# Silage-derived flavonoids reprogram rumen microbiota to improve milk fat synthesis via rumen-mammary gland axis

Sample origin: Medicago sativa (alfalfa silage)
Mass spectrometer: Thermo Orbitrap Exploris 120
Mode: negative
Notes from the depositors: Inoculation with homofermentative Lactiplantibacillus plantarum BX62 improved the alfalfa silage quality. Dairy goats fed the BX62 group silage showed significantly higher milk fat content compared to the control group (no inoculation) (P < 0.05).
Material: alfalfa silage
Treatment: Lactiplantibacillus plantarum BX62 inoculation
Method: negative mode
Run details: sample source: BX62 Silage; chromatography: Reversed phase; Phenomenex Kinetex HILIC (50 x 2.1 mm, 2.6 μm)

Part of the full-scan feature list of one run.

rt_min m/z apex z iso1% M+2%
4.00 414.2241 6.8e6 2 51 -
4.00 347.1978 6.1e6 1 23 35
4.00 503.3360 5.7e6 1 35 -
4.00 227.0704 4.9e6 1 18 -
4.00 447.0948 4.0e6 1 22 -
4.00 262.1437 3.7e6 - - -
4.00 223.0275 2.5e6 - - -
4.00 695.4346 1.9e6 1 43 -
4.00 267.1953 9.9e5 - - -
4.00 459.2042 9.9e5 - - -
4.00 955.4902 5.4e6 1 57 -
4.00 641.3801 5.2e6 1 42 36
4.00 227.1643 5.2e6 1 15 -
4.00 549.3780 2.7e6 1 30 -
4.00 313.1644 2.4e6 - - -
4.00 287.1641 2.2e6 - - -
4.00 259.1904 2.0e6 - - -
4.00 545.3605 1.9e6 1 46 43
4.00 678.3952 1.2e6 2 104 -
4.00 465.3205 1.1e6 - - -
4.01 569.4039 2.3e6 1 37 -
4.01 634.3879 1.9e6 2 68 -
4.01 303.0864 1.6e6 - - -
4.01 330.1746 1.3e6 - - -
4.01 405.2032 1.1e6 - - -
4.01 459.1853 1.1e6 - - -
4.02 343.1665 5.2e6 1 18 29
4.02 387.2372 4.2e6 1 21 -
4.02 370.1854 1.6e6 - - -
4.02 475.2246 1.6e6 - - -
4.02 421.1156 1.3e6 - - -
4.02 809.9316 1.2e6 - - -
4.02 663.8749 1.2e6 - - -
4.02 338.1721 1.2e6 - - -
4.02 483.2215 1.1e6 - - -
4.02 779.4193 1.1e6 1 57 -
4.02 572.3792 1.1e6 - - -
4.03 550.2505 5.6e6 2 60 -
4.03 751.3881 3.7e6 1 45 14
4.03 423.2736 2.9e6 1 23 -
4.03 498.2454 2.1e6 2 64 -
4.03 73.7089 1.3e6 - - -
4.03 707.8822 1.1e6 - - -
4.03 209.1538 1.0e6 - - -
4.03 407.2191 9.6e5 - - -
4.03 299.1852 3.6e6 1 14 -
4.03 501.2321 1.0e6 - - -
4.03 809.3929 9.8e5 - - -
4.04 315.1588 8.3e6 1 20 -
4.04 340.2113 7.0e6 1 19 -
4.04 239.1643 6.0e6 1 16 -
4.04 295.0236 4.5e6 1 17 -
4.04 461.1105 1.7e6 - - -
4.04 983.4437 1.1e6 1 57 -
4.05 367.1052 4.8e6 1 17 -
4.05 326.2323 3.3e6 1 23 -
4.05 295.1902 1.9e6 - - -
4.05 299.1487 1.2e6 - - -
4.05 269.1382 9.8e5 - - -
4.05 400.3053 1.8e6 1 25 -
4.05 449.2526 1.2e6 - - -
4.05 337.2371 1.2e6 - - -
4.05 475.2682 1.1e6 - - -
4.05 493.1491 1.0e6 - - -
4.06 809.4312 5.3e6 1 48 -
4.06 297.2059 5.1e6 1 18 -
4.06 367.2242 2.0e6 - - -
4.06 442.3167 1.8e6 1 27 -
4.06 527.2299 1.3e6 2 64 -
4.06 395.2405 1.1e6 - - -
4.06 783.4508 9.5e5 1 48 -
4.06 349.2134 3.3e6 1 19 -
4.06 141.0161 2.8e6 - - -
4.06 557.2368 1.4e6 2 68 -
4.06 394.2426 1.2e6 - - -
4.06 543.3450 1.0e6 - - -
4.07 273.0757 2.3e6 1 17 -
4.07 257.0809 2.0e6 - - -
4.08 211.1330 5.5e6 1 11 -
4.08 939.4545 3.4e6 1 50 -
4.08 243.1591 1.3e6 - - -
4.08 517.3155 1.0e6 - - -
4.08 427.2321 3.2e6 2 41 -
4.08 371.1332 1.0e6 - - -
4.08 535.2650 1.0e6 2 74 -
4.09 381.1586 3.5e6 - - -
4.09 709.4505 3.4e6 1 44 -
4.09 411.2365 1.6e6 1 25 -
4.09 343.2474 1.5e6 - - -
4.09 533.3830 1.0e6 - - -
4.10 682.4149 6.2e6 1 36 10
4.10 355.2474 5.7e6 1 23 -
4.10 342.2269 5.5e6 1 22 -
4.10 374.1955 3.3e6 1 22 -
4.10 418.1906 2.9e6 2 46 -
4.10 794.4431 2.4e6 2 106 -
4.10 121.0289 2.2e6 - - -
4.10 383.1556 2.1e6 - - -
4.10 408.1776 1.8e6 - - -
4.10 581.2863 1.6e6 1 43 -
4.10 434.3008 1.5e6 - - -
4.10 837.3858 1.4e6 1 37 -
4.10 809.9323 1.3e6 - - -
4.10 954.9635 1.3e6 1 37 -
4.10 75.4943 1.1e6 - - -
4.10 421.2574 9.8e5 - - -
4.10 269.0807 7.2e6 1 16 -
4.10 661.3570 4.8e6 - - -
4.10 360.2165 3.4e6 1 21 -
4.10 929.6326 1.5e6 1 69 -
4.10 376.3055 1.2e6 - - -
4.10 273.1695 1.2e6 - - -
4.11 403.2689 2.2e6 1 33 -
4.11 357.2633 2.0e6 1 22 -
4.11 392.2551 1.6e6 - - -
4.11 245.1746 9.7e5 - - -
4.12 695.3988 1.4e6 1 48 -
4.12 476.2997 1.1e6 - - -
4.12 468.3249 5.5e6 1 32 -
4.12 793.3981 5.4e6 1 51 16
4.12 542.2716 4.2e6 2 57 -
4.12 969.9677 3.5e6 2 171 -
4.12 728.4048 1.7e6 2 80 -
4.12 333.1329 1.7e6 - - -
4.12 881.4329 1.6e6 2 103 -
4.12 639.3355 1.3e6 2 62 -
4.12 155.1070 1.3e6 - - -
4.12 502.2172 9.7e5 - - -
4.13 662.3596 3.0e6 - - -
4.13 72.6034 2.2e6 - - -
4.13 571.3388 1.5e6 1 39 -
4.13 423.2366 1.3e6 - - -
4.13 598.3573 1.0e6 - - -
4.13 662.8583 9.7e5 - - -
4.13 195.1381 7.2e6 1 12 -
4.13 249.1485 4.6e6 1 15 -
4.13 481.2346 1.3e6 1 33 -
4.13 432.2059 1.0e6 - - -
4.14 474.2841 3.8e6 1 34 -
4.14 353.1953 3.6e6 1 23 -
4.14 377.2085 2.4e6 1 22 33
4.14 381.2265 2.4e6 1 24 -
4.14 259.1902 1.5e6 - - -
4.14 599.2966 1.3e6 - - -
4.15 473.2163 6.9e6 1 30 -
4.15 267.1590 3.5e6 - - -
4.15 391.2239 3.2e6 - - -
4.15 425.2891 2.3e6 1 24 -
4.15 467.2270 1.7e6 - - -
4.15 372.2294 1.7e6 - - -
4.15 1013.4888 1.1e6 - - -
4.15 301.1642 1.1e6 - - -
4.15 529.3649 7.5e6 1 33 73
4.15 549.3779 5.2e6 1 39 -
4.15 376.2111 4.6e6 - - -
4.15 241.1798 3.2e6 - - -
4.15 556.3834 2.9e6 1 41 -
4.15 505.2349 2.7e6 2 57 -
4.15 896.4378 2.6e6 2 99 -
4.15 583.4193 1.8e6 1 45 -
4.15 725.4458 1.4e6 - - -
4.15 424.3049 1.3e6 - - -
4.15 335.2211 1.3e6 - - -
4.15 624.2504 1.1e6 - - -
4.15 589.3292 1.0e6 2 66 -
4.15 808.4039 9.9e5 2 88 -
4.16 72.6036 4.5e6 - - -
4.16 295.1902 4.2e6 1 18 -
4.16 489.3570 2.7e6 1 39 -
4.16 499.2522 2.3e6 2 56 -
4.16 658.3980 1.8e6 2 84 -
4.16 501.0691 1.6e6 - - -
4.16 72.7151 1.6e6 - - -
4.16 439.2683 1.6e6 - - -
4.16 167.1070 1.4e6 - - -
4.16 483.2398 1.2e6 2 65 -
4.16 442.3159 1.1e6 - - -
4.17 591.3879 4.2e6 1 36 -
4.17 135.0081 2.1e6 - - -
4.17 243.0651 1.0e6 - - -
4.17 1043.5020 8.3e6 1 53 22
4.17 823.9105 3.8e6 1 19 -
4.17 221.1537 3.2e6 1 17 -
4.17 803.6011 2.1e6 1 52 -
4.17 271.1903 1.6e6 - - -
4.17 577.2666 1.4e6 - - -
4.17 779.9027 1.0e6 - - -
4.18 236.1045 4.7e6 - - -
4.18 349.2132 2.9e6 1 24 -
4.18 339.2161 2.7e6 - - -
4.18 603.3881 2.6e6 1 39 -
4.18 253.1433 2.3e6 - - -
4.18 233.1536 1.8e6 - - -
4.18 329.1509 1.8e6 - - -
4.18 134.8940 1.3e6 - - -
4.18 367.1637 1.3e6 1 33 -
4.18 639.4447 1.1e6 - - -
4.19 251.1642 7.7e6 1 18 -
4.19 372.2011 2.3e6 - - -
4.19 235.0965 2.3e6 - - -
4.19 453.1780 2.2e6 1 34 -
4.19 641.4015 1.9e6 1 43 -
4.19 605.4034 1.7e6 1 39 -
4.19 513.2312 1.5e6 2 61 -
4.19 223.1694 1.4e6 - - -
4.19 357.1211 1.2e6 - - -
4.19 449.2162 1.1e6 - - -
4.19 932.4487 9.7e5 2 94 -
4.19 209.1537 2.4e6 - - -
4.19 273.2060 1.6e6 - - -
4.19 215.1643 1.4e6 - - -
4.19 1027.4672 1.4e6 1 63 -
4.19 779.4012 1.3e6 - - -
4.20 253.1798 7.5e6 1 17 -
4.20 391.2085 3.2e6 1 26 -
4.20 283.0407 2.1e6 - - -
4.20 351.2158 1.8e6 - - -
4.20 421.2190 1.5e6 - - -
4.20 801.5861 1.1e6 1 52 -
4.20 339.1798 3.3e6 1 19 -
4.20 643.4169 2.0e6 1 36 -
4.20 323.2211 1.9e6 - - -
4.20 733.3777 1.2e6 - - -
4.20 323.6869 1.1e6 - - -
4.20 427.1260 1.0e6 - - -
4.21 735.3934 7.5e6 1 47 15
4.21 449.2528 4.6e6 1 30 -
4.21 623.4504 4.3e6 1 41 -
4.21 345.1971 3.2e6 2 49 -
4.21 691.4036 2.3e6 1 48 -
4.21 197.1174 2.2e6 - - -
4.21 865.4195 1.6e6 1 61 -
4.21 458.2898 1.1e6 - - -
4.21 383.1742 1.0e6 - - -
4.22 621.4347 7.6e6 1 38 -
4.22 498.2452 3.9e6 2 64 -
4.22 374.2163 3.4e6 - - -
4.22 457.1883 3.0e6 1 23 -
4.22 693.3465 2.7e6 1 44 -
4.22 383.2423 2.6e6 1 23 -
4.22 635.4144 1.8e6 1 38 -
4.22 463.0896 1.3e6 - - -
4.22 299.2216 1.2e6 - - -
4.22 609.2445 1.2e6 2 69 -
4.22 705.3827 1.2e6 1 39 -
4.22 165.1277 1.2e6 - - -
4.22 255.2318 3.4e6 - - -
4.22 393.2228 2.0e6 1 23 -
4.22 361.1769 1.9e6 - - -
4.22 378.2632 9.6e5 - - -
4.23 455.1575 6.2e6 1 18 -
4.23 357.2630 2.6e6 1 21 -
4.23 533.3830 2.5e6 1 33 -
4.23 410.2109 1.0e6 2 61 -
4.24 269.1747 3.4e6 - - -
4.24 197.0963 2.8e6 - - -
4.24 355.2109 1.4e6 - - -
4.24 257.1746 1.3e6 - - -
4.24 353.2319 3.7e6 1 22 -
4.24 617.4035 1.8e6 - - -
4.24 265.1798 1.7e6 - - -
4.24 383.2785 1.0e6 - - -
4.25 417.2844 6.9e6 1 24 -
4.25 527.3493 4.2e6 1 34 32
4.25 289.1798 4.1e6 - - -
4.25 551.3935 4.1e6 1 33 -
4.25 554.3678 3.7e6 1 27 -
4.25 293.2110 3.1e6 1 17 -
4.25 408.2738 1.6e6 1 23 -
4.25 393.2398 1.1e6 - - -
4.25 199.1331 1.1e6 - - -
4.25 635.2974 9.5e5 2 92 -
4.26 209.1174 5.5e6 1 15 -
4.26 343.1665 4.3e6 1 21 31
4.26 625.4663 2.9e6 1 37 -
4.26 72.3796 2.2e6 - - -
4.26 241.1800 2.0e6 - - -
4.26 1027.5120 1.9e6 1 79 -
4.26 403.2240 1.3e6 - - -
4.26 371.1957 1.2e6 - - -
4.26 341.2680 1.2e6 - - -
4.26 397.2215 1.1e6 - - -
4.26 797.4669 1.0e6 1 37 -
4.26 339.2161 7.1e6 1 20 -
4.26 376.2325 6.4e6 1 18 -
4.26 953.4709 4.5e6 1 61 -
4.26 425.2162 3.4e6 2 51 -
4.26 427.2682 2.5e6 1 28 -
4.26 395.2402 2.4e6 1 26 -
4.26 895.4316 1.7e6 - - -
4.26 983.5203 1.6e6 - - -
4.26 413.1621 1.3e6 - - -
4.26 410.2897 1.3e6 - - -
4.26 425.2510 1.2e6 - - -
4.26 649.4624 1.1e6 1 54 -
4.26 370.1854 1.0e6 - - -
4.27 397.2578 5.1e6 1 27 -
4.27 491.2558 4.0e6 2 62 -
4.28 213.1487 3.8e6 - - -
4.28 485.3256 3.6e6 1 39 -
4.28 72.3796 2.6e6 - - -
4.28 559.3623 2.0e6 1 40 -
4.28 470.0824 1.5e6 - - -
4.28 513.2513 1.4e6 2 66 -
4.28 515.3729 1.2e6 - - -
4.28 445.2788 9.9e5 - - -
4.28 648.3813 3.3e6 - - -
4.28 969.5082 1.6e6 2 98 -
4.28 909.4828 1.3e6 1 52 -
4.28 517.3358 1.1e6 - - -
4.29 391.2240 5.0e6 1 32 -
4.29 101.2786 2.2e6 - - -
4.30 469.0792 8.2e6 - - -
4.30 506.2608 4.6e6 2 57 -
4.30 424.2086 3.8e6 2 49 -
4.30 984.5107 3.2e6 2 75 -
4.30 807.4142 3.2e6 1 63 -
4.30 1013.5297 1.7e6 1 48 -
4.30 956.4897 1.6e6 - - -
4.30 278.9148 1.5e6 - - -
4.30 425.1470 1.5e6 - - -
4.30 407.2544 1.4e6 - - -
4.30 408.1771 1.3e6 - - -
4.30 413.2527 1.1e6 - - -
4.30 947.4735 7.0e6 1 53 51
4.30 293.1746 5.1e6 1 21 -
4.30 978.0191 3.5e6 1 27 -
4.30 351.2290 3.3e6 1 23 -
4.30 786.4272 3.1e6 2 96 -
4.30 893.4144 2.9e6 1 47 -
4.30 375.1644 1.8e6 - - -
4.30 529.2294 1.6e6 - - -
4.30 999.5114 1.3e6 - - -
4.30 587.3088 1.2e6 - - -
4.30 101.3904 1.1e6 - - -
4.30 800.4249 9.8e5 2 92 -
4.30 975.4683 9.5e5 - - -
4.31 974.4939 1.6e6 - - -
4.31 991.5133 9.9e5 2 100 -
4.31 675.3358 2.3e6 1 45 -
4.31 407.1723 2.1e6 - - -
4.31 1006.5127 1.5e6 2 96 -
4.31 297.1333 1.1e6 - - -
4.32 337.1642 3.8e6 2 34 -
4.32 927.4919 2.8e6 1 54 16
4.32 267.1591 2.6e6 - - -
4.32 477.1782 1.1e6 - - -
4.33 279.1953 6.0e6 1 20 -
4.33 559.2772 2.3e6 1 31 -
4.33 808.9238 1.5e6 - - -
4.33 301.2007 1.4e6 - - -
4.33 431.2423 1.4e6 - - -
4.34 104.7248 6.2e6 - - -
4.34 1004.5019 5.6e6 1 56 -
4.34 1001.5286 5.0e6 1 56 21
4.34 255.1955 2.3e6 - - -
4.34 380.2785 1.1e6 - - -
4.34 496.2528 1.1e6 - - -
4.35 104.8363 1.7e6 - - -
4.35 282.0760 1.6e6 1 21 -
4.35 583.2772 1.5e6 - - -
4.35 108.6109 1.3e6 - - -
4.35 211.1330 1.2e6 - - -
4.35 1031.5431 6.0e6 1 56 25
4.35 942.0100 9.6e5 - - -
4.37 349.1276 1.4e6 - - -
4.37 837.4436 1.1e6 2 81 -
4.37 537.4139 5.6e6 1 42 8
4.37 422.2893 3.8e6 1 29 -
4.37 942.4639 3.3e6 - - -
4.37 513.3699 1.5e6 1 39 29
4.37 811.4461 1.4e6 1 45 -
4.37 621.4346 1.4e6 1 43 -
4.37 257.1384 1.2e6 - - -
4.37 942.3856 1.1e6 - - -
4.38 1043.5398 5.2e6 1 65 -
4.38 424.3051 4.6e6 1 25 -
4.38 585.2931 3.9e6 1 30 -
4.38 1044.0424 2.4e6 2 141 -
4.38 637.4293 2.1e6 - - -
4.38 263.0583 1.6e6 - - -
4.38 541.1941 1.5e6 - - -
4.38 104.6107 1.5e6 - - -
4.38 347.1788 1.3e6 - - -
4.38 381.2627 1.1e6 - - -
4.39 345.1820 4.5e6 - - -
4.39 289.1796 4.4e6 1 23 -
4.39 269.1745 2.2e6 - - -
4.39 1013.4874 1.2e6 - - -
4.39 733.3781 9.8e5 1 46 -
4.39 313.0771 2.5e6 1 23 -
4.39 591.2531 2.3e6 2 58 -
4.39 339.2160 1.9e6 1 23 -
4.39 341.2317 1.5e6 - - -
4.39 422.2527 1.2e6 1 31 -
4.40 277.1796 5.4e6 1 19 -
4.40 1041.4871 4.0e6 1 57 -
4.40 1079.5157 1.4e6 1 48 -
4.40 440.2456 1.0e6 - - -
4.40 581.2862 9.7e5 - - -
